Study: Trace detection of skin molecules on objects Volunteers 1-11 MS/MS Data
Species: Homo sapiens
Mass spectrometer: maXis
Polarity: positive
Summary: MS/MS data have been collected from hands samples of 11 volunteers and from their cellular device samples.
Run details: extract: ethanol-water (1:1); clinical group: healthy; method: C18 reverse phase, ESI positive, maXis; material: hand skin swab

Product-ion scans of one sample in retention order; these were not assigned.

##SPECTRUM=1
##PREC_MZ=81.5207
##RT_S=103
|| mass/charge || norm. int. (%) ||
|| 78.2413 || 5 ||
|| 79.0208 || 100 ||

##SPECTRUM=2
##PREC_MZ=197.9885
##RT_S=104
|| mass/charge || norm. int. (%) ||
|| 84.9537 || 16 ||
|| 123.0137 || 39 ||
|| 156.9545 || 45 ||
|| 158.9685 || 41 ||
|| 171.0924 || 29 ||
|| 174.9740 || 100 ||
|| 178.9885 || 39 ||
|| 192.9790 || 25 ||

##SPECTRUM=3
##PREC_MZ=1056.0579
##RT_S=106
|| mass/charge || norm. int. (%) ||
|| 107.9641 || 17 ||
|| 134.8442 || 33 ||
|| 135.0484 || 36 ||
|| 136.0796 || 25 ||
|| 140.0625 || 18 ||
|| 623.8736 || 22 ||
|| 633.7134 || 21 ||
|| 708.0618 || 25 ||
|| 788.7659 || 19 ||
|| 813.8750 || 29 ||
|| 851.8410 || 18 ||
|| 879.6428 || 19 ||
|| 923.8290 || 20 ||
|| 940.9183 || 19 ||
|| 943.5801 || 20 ||
|| 943.9989 || 100 ||
|| 945.0063 || 33 ||
|| 945.9642 || 22 ||

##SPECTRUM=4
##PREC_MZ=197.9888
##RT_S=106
|| mass/charge || norm. int. (%) ||
|| 106.9929 || 42 ||
|| 110.0071 || 35 ||
|| 149.0963 || 20 ||
|| 155.9761 || 41 ||
|| 156.9590 || 31 ||
|| 158.0021 || 20 ||
|| 158.9632 || 33 ||
|| 172.0199 || 40 ||
|| 174.0238 || 47 ||
|| 174.9749 || 100 ||
|| 175.9971 || 32 ||
|| 176.0578 || 42 ||
|| 176.9668 || 31 ||
|| 180.9550 || 35 ||
|| 187.1173 || 35 ||
|| 196.0470 || 19 ||

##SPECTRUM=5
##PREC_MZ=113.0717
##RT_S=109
|| mass/charge || norm. int. (%) ||
|| 86.0607 || 100 ||
|| 87.1214 || 17 ||
|| 95.0171 || 29 ||
|| 113.0713 || 70 ||

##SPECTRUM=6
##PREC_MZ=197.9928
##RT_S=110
|| mass/charge || norm. int. (%) ||
|| 84.9629 || 34 ||
|| 109.1036 || 10 ||
|| 125.0026 || 27 ||
|| 126.9536 || 19 ||
|| 137.9146 || 24 ||
|| 152.9512 || 26 ||
|| 156.9612 || 28 ||
|| 158.9600 || 29 ||
|| 161.9058 || 24 ||
|| 174.9752 || 100 ||
|| 175.0063 || 35 ||
|| 175.9675 || 23 ||
|| 176.9678 || 38 ||
|| 178.0637 || 37 ||
|| 179.9877 || 18 ||
|| 192.9873 || 23 ||
|| 194.9928 || 35 ||
|| 195.0984 || 52 ||

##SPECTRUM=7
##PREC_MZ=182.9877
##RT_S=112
|| mass/charge || norm. int. (%) ||
|| 81.0670 || 41 ||
|| 96.9675 || 37 ||
|| 97.9699 || 54 ||
|| 99.9692 || 31 ||
|| 100.1085 || 29 ||
|| 101.9496 || 39 ||
|| 107.9474 || 26 ||
|| 125.9895 || 46 ||
|| 140.9605 || 38 ||
|| 141.8451 || 15 ||
|| 141.9568 || 74 ||
|| 142.9796 || 51 ||
|| 159.9662 || 100 ||
|| 172.9679 || 35 ||
|| 178.9857 || 27 ||

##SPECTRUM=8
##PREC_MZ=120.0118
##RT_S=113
|| mass/charge || norm. int. (%) ||
|| 78.9802 || 7 ||
|| 79.0226 || 33 ||
|| 96.9927 || 32 ||
|| 101.0141 || 24 ||
|| 109.0226 || 30 ||
|| 112.0420 || 39 ||
|| 120.0101 || 100 ||

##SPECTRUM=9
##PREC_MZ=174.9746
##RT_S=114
|| mass/charge || norm. int. (%) ||
|| 92.9501 || 24 ||
|| 125.0004 || 30 ||
|| 128.9469 || 24 ||
|| 137.1380 || 40 ||
|| 156.0655 || 33 ||
|| 156.9598 || 29 ||
|| 158.0070 || 20 ||
|| 158.1171 || 12 ||
|| 158.9610 || 58 ||
|| 159.0111 || 25 ||
|| 164.0641 || 32 ||
|| 174.9730 || 100 ||

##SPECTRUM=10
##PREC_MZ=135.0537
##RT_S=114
|| mass/charge || norm. int. (%) ||
|| 76.9136 || 15 ||
|| 107.1000 || 10 ||
|| 111.9979 || 14 ||
|| 124.0396 || 17 ||
|| 135.0523 || 100 ||

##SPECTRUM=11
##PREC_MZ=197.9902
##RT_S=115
|| mass/charge || norm. int. (%) ||
|| 84.9538 || 34 ||
|| 95.0831 || 32 ||
|| 147.9305 || 29 ||
|| 156.9563 || 25 ||
|| 170.9652 || 39 ||
|| 174.9714 || 100 ||
|| 180.9498 || 27 ||
|| 181.1184 || 31 ||
|| 184.1448 || 10 ||
|| 197.9913 || 36 ||

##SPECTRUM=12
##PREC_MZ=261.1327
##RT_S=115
|| mass/charge || norm. int. (%) ||
|| 133.0787 || 5 ||
|| 135.0569 || 43 ||
|| 142.9870 || 40 ||
|| 170.0095 || 44 ||
|| 198.9596 || 31 ||
|| 203.0907 || 42 ||
|| 215.0731 || 35 ||
|| 217.9351 || 31 ||
|| 218.9522 || 27 ||
|| 220.0306 || 49 ||
|| 241.1078 || 33 ||
|| 261.1305 || 100 ||

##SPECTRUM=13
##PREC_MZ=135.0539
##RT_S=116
|| mass/charge || norm. int. (%) ||
|| 93.9636 || 14 ||
|| 94.0966 || 14 ||
|| 96.9717 || 17 ||
|| 123.0360 || 18 ||
|| 135.0532 || 100 ||

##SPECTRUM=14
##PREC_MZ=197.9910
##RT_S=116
|| mass/charge || norm. int. (%) ||
|| 106.9944 || 41 ||
|| 124.9606 || 19 ||
|| 156.9621 || 31 ||
|| 156.9964 || 45 ||
|| 158.9790 || 30 ||
|| 163.0114 || 46 ||
|| 174.9718 || 100 ||
|| 175.9684 || 31 ||
|| 179.9965 || 52 ||
|| 180.9419 || 32 ||
|| 197.9893 || 37 ||

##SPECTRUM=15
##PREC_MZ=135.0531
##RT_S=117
|| mass/charge || norm. int. (%) ||
|| 108.0943 || 19 ||
|| 117.0697 || 16 ||
|| 135.0537 || 100 ||

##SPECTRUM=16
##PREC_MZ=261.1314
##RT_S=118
|| mass/charge || norm. int. (%) ||
|| 96.0864 || 37 ||
|| 132.1099 || 32 ||
|| 178.9940 || 39 ||
|| 180.9498 || 23 ||
|| 198.1131 || 22 ||
|| 202.9375 || 36 ||
|| 203.0707 || 27 ||
|| 232.0773 || 43 ||
|| 234.0722 || 30 ||
|| 238.9200 || 31 ||
|| 244.9336 || 24 ||
|| 252.9510 || 25 ||
|| 254.9509 || 31 ||
|| 261.1323 || 100 ||

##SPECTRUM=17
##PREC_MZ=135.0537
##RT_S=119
|| mass/charge || norm. int. (%) ||
|| 80.0585 || 3 ||
|| 96.9911 || 15 ||
|| 97.9139 || 13 ||
|| 98.9557 || 10 ||
|| 135.0540 || 100 ||

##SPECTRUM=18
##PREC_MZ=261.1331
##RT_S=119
|| mass/charge || norm. int. (%) ||
|| 132.1007 || 17 ||
|| 166.0904 || 10 ||
|| 196.9446 || 12 ||
|| 216.9846 || 15 ||
|| 225.1877 || 14 ||
|| 227.0928 || 6 ||
|| 230.1361 || 23 ||
|| 237.9432 || 13 ||
|| 243.0477 || 22 ||
|| 261.1305 || 100 ||

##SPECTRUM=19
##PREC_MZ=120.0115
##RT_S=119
|| mass/charge || norm. int. (%) ||
|| 83.9266 || 21 ||
|| 97.0126 || 22 ||
|| 109.0351 || 33 ||
|| 120.0103 || 100 ||

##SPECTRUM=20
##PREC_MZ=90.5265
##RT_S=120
|| mass/charge || norm. int. (%) ||
|| 79.0175 || 70 ||
|| 79.2331 || 14 ||
|| 79.4209 || 19 ||
|| 88.0225 || 100 ||
|| 88.5286 || 36 ||

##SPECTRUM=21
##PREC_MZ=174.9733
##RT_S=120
|| mass/charge || norm. int. (%) ||
|| 95.9363 || 64 ||
|| 106.9867 || 100 ||
|| 115.0343 || 67 ||
|| 116.9815 || 54 ||
|| 133.9289 || 59 ||
|| 148.0151 || 43 ||
|| 156.9643 || 59 ||
|| 158.0072 || 56 ||
|| 174.9705 || 60 ||

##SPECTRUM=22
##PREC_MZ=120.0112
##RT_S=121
|| mass/charge || norm. int. (%) ||
|| 91.4472 || 26 ||
|| 96.5274 || 30 ||
|| 102.0160 || 21 ||
|| 103.7611 || 11 ||
|| 120.0109 || 100 ||

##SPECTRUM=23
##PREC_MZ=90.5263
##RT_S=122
|| mass/charge || norm. int. (%) ||
|| 79.0159 || 94 ||
|| 80.0210 || 35 ||
|| 88.0212 || 100 ||
|| 88.0358 || 30 ||

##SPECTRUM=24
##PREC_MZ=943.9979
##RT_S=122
|| mass/charge || norm. int. (%) ||
|| 342.4191 || 8 ||
|| 400.4496 || 4 ||
|| 417.4578 || 27 ||
|| 566.2855 || 24 ||
|| 657.4064 || 22 ||
|| 709.7607 || 26 ||
|| 732.1786 || 18 ||
|| 748.9187 || 19 ||
|| 776.1141 || 14 ||
|| 788.6141 || 11 ||
|| 841.2156 || 22 ||
|| 844.5705 || 24 ||
|| 862.6360 || 13 ||
|| 910.9247 || 17 ||
|| 928.1249 || 7 ||
|| 943.9895 || 100 ||

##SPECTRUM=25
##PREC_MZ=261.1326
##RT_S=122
|| mass/charge || norm. int. (%) ||
|| 159.0812 || 18 ||
|| 165.0845 || 24 ||
|| 188.0706 || 34 ||
|| 191.1074 || 29 ||
|| 197.1622 || 19 ||
|| 200.9249 || 22 ||
|| 225.1934 || 21 ||
|| 232.9261 || 16 ||
|| 237.9399 || 33 ||
|| 238.9473 || 28 ||
|| 244.1122 || 21 ||
|| 244.9378 || 23 ||
|| 254.9314 || 8 ||
|| 256.9678 || 28 ||
|| 261.1300 || 100 ||

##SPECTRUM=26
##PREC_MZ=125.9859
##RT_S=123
|| mass/charge || norm. int. (%) ||
|| 84.9578 || 100 ||

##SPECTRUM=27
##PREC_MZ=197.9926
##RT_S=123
|| mass/charge || norm. int. (%) ||
|| 125.0069 || 46 ||
|| 139.0496 || 10 ||
|| 151.8357 || 31 ||
|| 156.9668 || 87 ||
|| 158.0018 || 35 ||
|| 158.9633 || 49 ||
|| 162.9398 || 31 ||
|| 174.9731 || 100 ||
|| 175.9704 || 30 ||
|| 176.9864 || 44 ||
|| 184.9549 || 50 ||
|| 192.9981 || 33 ||

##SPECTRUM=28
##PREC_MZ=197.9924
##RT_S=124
|| mass/charge || norm. int. (%) ||
|| 110.0111 || 23 ||
|| 116.0003 || 19 ||
|| 117.9297 || 38 ||
|| 120.8919 || 20 ||
|| 128.9520 || 31 ||
|| 152.9479 || 24 ||
|| 156.9591 || 77 ||
|| 158.0033 || 26 ||
|| 158.9608 || 23 ||
|| 174.9735 || 100 ||
|| 175.0693 || 31 ||
|| 175.9705 || 40 ||
|| 176.9771 || 6 ||
|| 180.9494 || 17 ||
|| 192.9871 || 22 ||
|| 197.9945 || 56 ||

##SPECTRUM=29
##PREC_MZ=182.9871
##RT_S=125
|| mass/charge || norm. int. (%) ||
|| 97.9689 || 100 ||
|| 97.9886 || 29 ||
|| 101.0579 || 27 ||
|| 101.9375 || 27 ||
|| 113.9703 || 39 ||
|| 115.9425 || 37 ||
|| 116.9792 || 44 ||
|| 125.9828 || 36 ||
|| 137.0912 || 37 ||
|| 141.9556 || 76 ||
|| 159.9679 || 22 ||
|| 160.0283 || 9 ||
|| 165.0486 || 26 ||
|| 180.0249 || 29 ||

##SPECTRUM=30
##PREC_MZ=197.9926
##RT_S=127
|| mass/charge || norm. int. (%) ||
|| 116.9793 || 34 ||
|| 128.0135 || 30 ||
|| 128.0293 || 18 ||
|| 128.9536 || 40 ||
|| 152.9505 || 35 ||
|| 156.1897 || 24 ||
|| 156.9629 || 35 ||
|| 158.0020 || 31 ||
|| 158.9598 || 33 ||
|| 174.9744 || 100 ||
|| 175.9720 || 31 ||
|| 176.0181 || 46 ||
|| 179.9904 || 35 ||
|| 188.0161 || 33 ||
|| 192.9894 || 36 ||
